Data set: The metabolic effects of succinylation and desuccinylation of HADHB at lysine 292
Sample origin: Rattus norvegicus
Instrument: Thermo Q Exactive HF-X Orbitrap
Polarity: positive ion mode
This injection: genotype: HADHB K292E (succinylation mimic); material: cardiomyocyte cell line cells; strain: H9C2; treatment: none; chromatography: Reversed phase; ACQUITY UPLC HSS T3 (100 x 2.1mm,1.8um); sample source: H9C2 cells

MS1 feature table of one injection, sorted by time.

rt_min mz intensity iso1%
4.81 269.174 7.8e5 -
4.81 199.133 7.0e5 -
4.81 171.076 6.6e5 -
4.81 213.148 6.6e5 -
4.82 184.169 4.0e6 -
4.82 252.156 3.2e6 -
4.82 166.159 1.8e6 -
4.82 287.048 1.6e6 -
4.82 149.132 1.5e6 -
4.82 598.827 9.0e5 -
4.82 167.143 7.4e5 -
4.83 755.764 1.7e6 -
4.83 157.122 1.6e6 -
4.83 302.197 1.3e6 -
4.83 124.039 7.4e5 -
4.83 256.264 6.3e5 -
4.85 835.151 2.7e6 -
4.85 367.131 2.7e6 -
4.85 933.161 1.6e6 -
4.85 83.067 1.2e6 -
4.85 261.127 8.6e5 -
4.85 175.096 8.0e5 -
4.86 244.190 1.3e6 -
4.86 98.060 6.8e5 -
4.86 113.096 6.7e5 -
4.87 137.132 1.9e6 -
4.87 272.185 1.1e6 -
4.87 266.133 1.0e6 -
4.87 218.984 8.0e5 -
4.88 200.164 2.7e6 -
4.88 684.198 8.1e5 -
4.88 121.028 7.1e5 -
4.88 215.126 6.3e5 -
4.90 280.160 3.6e6 -
4.90 249.147 1.2e6 -
4.90 227.164 1.2e6 -
4.90 307.510 9.5e5 -
4.90 191.143 8.7e5 -
4.90 183.138 7.1e5 -
4.91 232.137 2.7e6 -
4.91 236.957 9.4e5 -
4.91 138.055 6.2e5 -
4.92 198.186 4.4e6 -
4.92 257.222 3.2e6 -
4.92 209.132 2.9e6 -
4.92 181.158 2.0e6 -
4.92 238.177 1.7e6 -
4.92 355.069 7.7e5 -
4.92 132.066 6.6e5 -
4.93 881.548 1.9e6 -
4.93 163.148 1.6e6 -
4.93 882.492 1.4e6 -
4.93 222.185 1.1e6 -
4.93 121.023 9.4e5 -
4.93 208.155 8.9e5 -
4.95 835.254 3.2e6 -
4.95 558.249 2.6e6 -
4.95 144.138 1.8e6 -
4.95 132.077 6.2e5 -
4.96 340.158 2.7e6 -
4.96 560.244 1.7e6 -
4.96 793.544 1.4e6 -
4.96 180.102 7.9e5 -
4.96 832.836 7.2e5 -
4.96 251.000 7.0e5 -
4.97 290.268 3.1e6 17
4.97 202.216 2.0e6 -
4.97 237.184 1.7e6 -
4.97 332.189 1.2e6 -
4.97 537.166 6.7e5 -
4.97 126.022 6.5e5 -
4.97 183.101 6.4e5 -
4.98 213.983 6.7e5 -
5.00 159.117 4.8e6 -
5.00 117.070 1.0e6 -
5.00 211.169 9.3e5 -
5.00 256.264 6.9e5 -
5.01 181.122 2.7e6 -
5.01 153.127 2.3e6 -
5.01 933.224 2.3e6 -
5.01 199.133 1.3e6 -
5.02 610.186 1.9e6 -
5.02 258.170 1.2e6 -
5.02 163.112 6.9e5 -
5.02 334.295 6.7e5 -
5.03 262.237 3.4e6 -
5.03 95.050 1.3e6 -
5.03 705.581 1.0e6 -
5.03 171.138 7.6e5 -
5.03 274.092 6.7e5 -
5.03 224.164 6.2e5 -
5.05 241.104 8.2e6 -
5.05 84.064 8.2e6 -
5.05 242.175 1.3e6 -
5.05 588.257 1.2e6 -
5.05 284.972 9.5e5 -
5.05 264.232 7.8e5 -
5.05 136.076 7.5e5 -
5.05 233.116 7.3e5 -
5.06 163.075 3.9e6 -
5.06 135.080 1.6e6 -
5.06 207.138 9.1e5 -
5.06 172.170 6.6e5 -
5.07 145.065 5.4e6 -
5.07 359.237 1.9e6 -
5.07 229.144 1.4e6 -
5.07 165.128 7.4e5 -
5.07 257.078 7.3e5 -
5.07 244.227 6.5e5 -
5.08 167.993 1.9e6 -
5.08 183.989 1.2e6 -
5.08 526.314 7.4e5 -
5.08 218.943 7.0e5 -
5.08 217.979 6.3e5 -
5.10 236.149 3.6e6 -
5.10 219.122 1.6e6 -
5.10 206.136 1.3e6 -
5.10 308.279 1.0e6 -
5.10 242.108 8.6e5 -
5.10 120.102 7.4e5 -
5.10 97.040 6.3e5 -
5.11 350.159 4.9e6 18
5.11 269.157 2.3e6 -
5.11 300.290 1.7e6 -
5.11 209.080 1.1e6 -
5.11 684.198 8.1e5 -
5.11 102.063 7.0e5 -
5.11 132.066 7.0e5 -
5.11 206.991 6.5e5 -
5.12 504.131 3.3e6 -
5.12 526.255 2.2e6 -
5.12 157.122 7.6e5 -
5.12 222.112 6.7e5 -
5.13 261.112 1.1e6 -
5.13 85.029 7.1e5 -
5.13 198.087 6.1e5 -
5.15 144.138 8.5e6 -
5.15 221.154 7.7e6 17
5.15 222.055 1.6e6 -
5.15 419.316 6.9e5 -
5.16 223.170 1.1e6 -
5.17 364.173 4.9e6 -
5.17 237.149 3.7e6 -
5.17 277.141 2.4e6 -
5.17 255.158 2.3e6 -
5.17 219.138 1.4e6 -
5.17 337.190 1.4e6 -
5.17 111.044 1.3e6 -
5.17 272.185 1.2e6 -
5.17 183.101 1.0e6 -
5.17 381.254 9.6e5 -
5.17 298.163 8.4e5 -
5.17 203.142 8.3e5 -
5.17 391.285 7.4e5 -
5.17 295.191 7.1e5 -
5.17 241.178 6.5e5 -
5.18 163.148 5.8e6 -
5.18 181.159 4.4e6 -
5.18 245.174 4.3e6 -
5.18 227.165 3.4e6 -
5.18 209.153 3.3e6 -
5.18 124.112 2.7e6 -
5.18 208.170 2.6e6 -
5.18 138.128 2.2e6 -
5.18 173.133 1.9e6 -
5.18 510.193 1.6e6 -
5.18 341.137 1.5e6 -
5.18 182.599 1.5e6 -
5.18 191.143 1.5e6 -
5.18 156.138 1.2e6 -
5.18 93.070 1.2e6 -
5.18 282.147 1.1e6 -
5.18 131.086 1.0e6 -
5.18 642.761 1.0e6 -
5.18 190.159 9.2e5 -
5.18 153.041 9.1e5 -
5.18 81.045 7.9e5 -
5.18 88.113 7.0e5 -
5.18 352.305 6.7e5 -
5.18 234.957 6.0e5 -
5.20 188.107 2.3e6 -
5.20 611.183 1.3e6 -
5.20 338.142 9.2e5 -
5.20 182.032 8.4e5 -
5.20 106.065 7.5e5 -
5.20 128.107 6.6e5 -
5.20 102.067 6.6e5 -
5.20 85.065 6.4e5 -
5.21 123.080 6.0e6 -
5.21 295.021 2.0e6 -
5.21 174.091 1.9e6 -
5.21 750.535 1.3e6 -
5.21 83.054 9.3e5 -
5.21 612.182 8.7e5 -
5.21 153.993 8.0e5 -
5.22 592.221 1.4e6 -
5.22 249.148 8.4e5 -
5.22 147.081 7.9e5 -
5.22 215.127 7.6e5 -
5.22 328.157 6.2e5 -
5.22 95.069 5.9e5 -
5.23 213.149 2.5e6 -
5.23 111.519 1.6e6 -
5.23 253.179 1.3e6 -
5.23 233.154 6.4e5 -
5.25 181.028 8.8e6 -
5.25 109.522 4.0e6 -
5.25 230.175 3.3e6 -
5.25 216.160 2.3e6 -
5.25 452.189 2.1e6 -
5.25 137.096 1.8e6 -
5.25 180.045 1.4e6 -
5.25 258.206 1.2e6 -
5.25 175.112 8.3e5 -
5.25 724.523 7.7e5 -
5.26 560.245 6.1e6 31
5.26 235.131 2.0e6 -
5.26 133.033 1.5e6 -
5.26 123.041 1.3e6 -
5.26 759.566 1.1e6 -
5.26 348.070 8.5e5 -
5.26 479.189 8.0e5 -
5.26 260.258 7.5e5 -
5.26 209.117 7.4e5 -
5.26 98.061 6.8e5 -
5.26 211.170 5.9e5 -
5.27 291.252 2.0e6 -
5.27 294.174 1.9e6 -
5.27 340.195 1.8e6 -
5.27 313.236 8.6e5 -
5.28 253.163 7.6e5 -
5.28 346.204 7.2e5 -
5.30 232.190 6.5e6 -
5.30 219.101 4.3e6 -
5.30 774.608 1.3e6 -
5.31 230.211 3.0e6 -
5.32 857.535 1.2e6 -
5.32 180.102 1.1e6 -
5.32 277.127 1.1e6 -
5.32 157.049 6.9e5 -
5.33 151.148 1.1e6 -
5.35 528.237 5.2e6 27
5.35 233.657 8.2e5 -
5.36 214.180 7.8e6 12
5.36 292.153 7.7e6 18
5.36 524.207 5.3e6 22
5.36 147.080 1.2e6 -
5.36 302.305 1.1e6 -
5.36 215.164 7.3e5 -
5.36 169.159 7.3e5 -
5.36 121.065 6.8e5 -
5.37 425.278 4.5e6 30
5.37 222.112 1.1e6 -
5.37 182.032 6.7e5 -
5.38 261.112 7.3e6 16
5.38 275.127 3.3e6 -
5.38 306.169 3.1e6 -
5.38 293.138 1.7e6 -
5.38 247.133 1.6e6 -
5.38 490.259 1.6e6 -
5.38 284.960 1.5e6 -
5.38 286.958 1.3e6 -
5.38 243.102 1.2e6 -
5.38 315.119 8.7e5 -
5.38 114.055 8.5e5 -
5.38 165.128 7.6e5 -
5.40 233.118 2.3e6 -
5.40 267.159 2.3e6 -
5.40 256.191 1.7e6 -
5.40 759.579 1.4e6 -
5.40 238.180 1.0e6 -
5.40 191.143 6.0e5 -
5.41 258.222 6.5e6 21
5.41 135.081 3.2e6 -
5.41 348.311 3.1e6 25
5.41 301.010 1.9e6 -
5.41 396.147 1.1e6 -
5.41 243.207 1.1e6 -
5.41 249.148 8.3e5 -
5.41 169.086 7.3e5 -
5.41 239.106 6.2e5 -
5.41 116.107 6.0e5 -
5.42 163.075 7.4e6 -
5.42 276.233 5.5e6 19
5.42 145.065 3.9e6 -
5.42 133.065 2.7e6 -
5.42 701.563 6.7e5 -
5.43 219.101 3.5e6 -
5.43 239.164 1.7e6 -
5.43 269.174 8.6e5 -
5.43 269.157 7.6e5 -
5.45 177.127 3.1e6 -
5.45 268.153 2.2e6 -
5.45 304.285 8.5e5 -
5.45 173.079 8.2e5 -
5.45 217.980 7.6e5 -
5.45 329.232 7.0e5 -
5.45 163.148 5.9e5 -
5.46 230.136 3.3e6 36
5.46 459.265 1.1e6 -
5.46 431.205 1.1e6 -
5.47 359.288 7.9e6 36
5.47 358.281 2.3e6 -
5.47 395.309 2.2e6 -
5.47 300.290 2.0e6 -
5.47 113.096 1.2e6 -
5.47 511.296 1.2e6 -
5.47 163.112 6.7e5 -
5.48 224.092 1.8e6 -
5.48 341.279 7.3e5 -
5.48 150.091 6.0e5 -
5.50 168.138 7.0e6 -
5.50 592.220 3.6e6 -
5.50 120.102 8.9e5 -
5.50 207.017 6.5e5 -
5.50 242.284 5.9e5 -
5.51 293.210 1.3e6 -
5.52 292.207 3.9e6 -
5.52 149.132 1.3e6 -
5.52 219.138 6.5e5 -
5.53 240.197 2.5e6 -
5.53 258.206 2.2e6 -
5.53 354.240 1.5e6 -
5.53 83.055 1.1e6 -
5.53 185.154 9.6e5 -
5.53 225.185 7.2e5 -
5.55 263.128 3.4e6 -
5.55 590.199 3.1e6 -
5.55 245.116 2.5e6 -
5.55 275.127 1.8e6 62
5.55 169.122 1.6e6 -
5.55 479.522 1.4e6 -
5.55 167.143 1.2e6 -
5.55 718.283 1.2e6 -
5.55 772.586 1.0e6 -
5.55 164.067 1.0e6 -
5.55 391.285 9.8e5 -
5.55 537.166 7.6e5 -
5.55 102.067 6.9e5 -
5.55 217.159 6.5e5 -
5.56 310.216 7.6e6 29
5.56 139.018 7.4e6 -
5.56 158.986 3.7e6 -
5.56 181.015 3.0e6 -
5.56 296.257 2.2e6 -
5.56 456.352 1.5e6 -
5.56 115.964 1.2e6 -
5.56 284.973 1.2e6 -
5.56 751.552 1.1e6 -
5.56 338.143 1.0e6 -
5.56 213.146 1.0e6 -
5.56 172.170 9.2e5 -
5.56 136.076 7.8e5 -
5.56 218.943 7.1e5 -
5.57 139.988 6.6e6 -
5.57 90.507 5.7e6 -
5.57 91.505 2.3e6 -
5.57 114.017 1.9e6 -
5.57 198.017 1.9e6 -
5.57 99.513 1.4e6 -
5.57 473.243 1.1e6 -
5.57 96.045 9.4e5 -
5.57 200.004 8.3e5 -
5.57 187.065 7.2e5 -
5.58 111.523 7.0e6 -
5.58 223.096 2.4e6 -
5.58 95.044 1.8e6 -
5.58 167.107 1.6e6 -
5.58 104.031 1.6e6 -
5.58 329.232 1.5e6 -
5.58 752.559 1.5e6 -
5.58 149.096 1.1e6 -
5.58 153.091 9.6e5 -
5.58 89.080 6.5e5 -
5.60 166.123 4.9e6 -
5.60 152.107 4.0e6 -
5.60 479.189 2.4e6 -
5.60 759.982 2.2e6 -
5.60 150.091 1.8e6 -
5.60 136.940 1.7e6 -
5.60 759.836 1.7e6 -
5.60 760.126 1.5e6 -
5.60 787.447 1.5e6 -
5.60 123.050 1.1e6 -
5.60 121.023 1.0e6 -
5.60 163.124 9.7e5 -
5.60 115.095 8.0e5 -
5.61 222.169 7.0e6 -
5.61 340.282 6.6e6 27
5.61 79.573 5.0e6 -
5.61 79.576 3.6e6 -
5.61 120.026 2.6e6 -
5.61 429.189 1.8e6 -
5.61 133.530 1.7e6 -
5.61 104.111 1.2e6 -
5.61 79.824 1.1e6 -
5.61 182.032 9.8e5 -
5.61 212.238 9.0e5 -
5.61 95.069 6.6e5 -
5.62 227.126 8.6e6 -
